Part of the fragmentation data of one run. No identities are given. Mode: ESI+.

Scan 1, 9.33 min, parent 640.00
x 86.097, i 100
x 91.055, i 30
x 214.253, i 18
x 98.985, i 17
x 119.086, i 12
x 113.060, i 9
x 104.108, i 8
x 89.060, i 8
x 81.071, i 7
x 149.023, i 6

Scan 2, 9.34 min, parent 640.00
x 86.097, i 100
x 91.055, i 28
x 214.253, i 18
x 98.985, i 15
x 119.086, i 13
x 89.061, i 9
x 113.060, i 8
x 272.295, i 8
x 104.108, i 7
x 81.071, i 7

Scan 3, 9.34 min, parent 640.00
x 86.097, i 100
x 91.055, i 28
x 214.253, i 19
x 119.086, i 16
x 98.985, i 12
x 113.060, i 9
x 89.060, i 9
x 104.107, i 9
x 81.071, i 8
x 149.023, i 7

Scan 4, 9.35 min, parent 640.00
x 86.097, i 100
x 91.055, i 33
x 119.086, i 22
x 214.253, i 18
x 98.985, i 12
x 113.060, i 12
x 89.060, i 10
x 149.024, i 7
x 104.107, i 7
x 81.071, i 7

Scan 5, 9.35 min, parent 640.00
x 86.097, i 100
x 91.055, i 35
x 119.086, i 24
x 214.253, i 17
x 113.060, i 14
x 98.985, i 11
x 89.060, i 10
x 149.024, i 8
x 95.050, i 8
x 81.071, i 7

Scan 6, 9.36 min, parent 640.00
x 86.097, i 100
x 91.055, i 41
x 119.086, i 30
x 214.253, i 21
x 113.060, i 17
x 89.060, i 13
x 98.985, i 11
x 95.050, i 10
x 149.024, i 10
x 81.071, i 9

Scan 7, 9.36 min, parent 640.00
x 86.097, i 100
x 91.055, i 50
x 119.086, i 42
x 214.253, i 21
x 113.060, i 17
x 89.060, i 16
x 98.985, i 15
x 95.050, i 13
x 81.071, i 13
x 149.023, i 10

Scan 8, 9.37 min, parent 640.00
x 86.097, i 100
x 91.055, i 61
x 119.086, i 49
x 214.253, i 25
x 113.060, i 22
x 89.060, i 19
x 95.050, i 15
x 81.071, i 14
x 98.985, i 14
x 149.024, i 14

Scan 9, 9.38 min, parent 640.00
x 86.097, i 100
x 91.055, i 89
x 119.086, i 69
x 85.029, i 29
x 113.060, i 28
x 214.253, i 25
x 89.060, i 25
x 95.050, i 22
x 81.071, i 18
x 98.985, i 17

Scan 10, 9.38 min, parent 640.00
x 91.055, i 100
x 86.097, i 90
x 119.086, i 77
x 85.029, i 42
x 95.050, i 26
x 214.253, i 25
x 113.060, i 25
x 89.060, i 23
x 117.070, i 17
x 227.200, i 16

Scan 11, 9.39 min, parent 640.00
x 91.055, i 100
x 86.097, i 55
x 119.086, i 54
x 85.029, i 47
x 95.050, i 21
x 214.253, i 20
x 89.060, i 18
x 113.060, i 17
x 117.070, i 15
x 105.034, i 12

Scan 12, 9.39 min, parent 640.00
x 91.055, i 100
x 85.029, i 44
x 119.086, i 40
x 86.097, i 35
x 95.050, i 13
x 89.060, i 13
x 214.253, i 12
x 113.060, i 11
x 117.070, i 9
x 227.201, i 9

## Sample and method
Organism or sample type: Ovis aries
Instrument: SYNAPT G2 HDMS (Waters)
Run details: material: infraspinatus muscle; method: nanoUPLC reverse phase, positive ESI, Synapt G2 HDMS; treatment: untreated control
Title: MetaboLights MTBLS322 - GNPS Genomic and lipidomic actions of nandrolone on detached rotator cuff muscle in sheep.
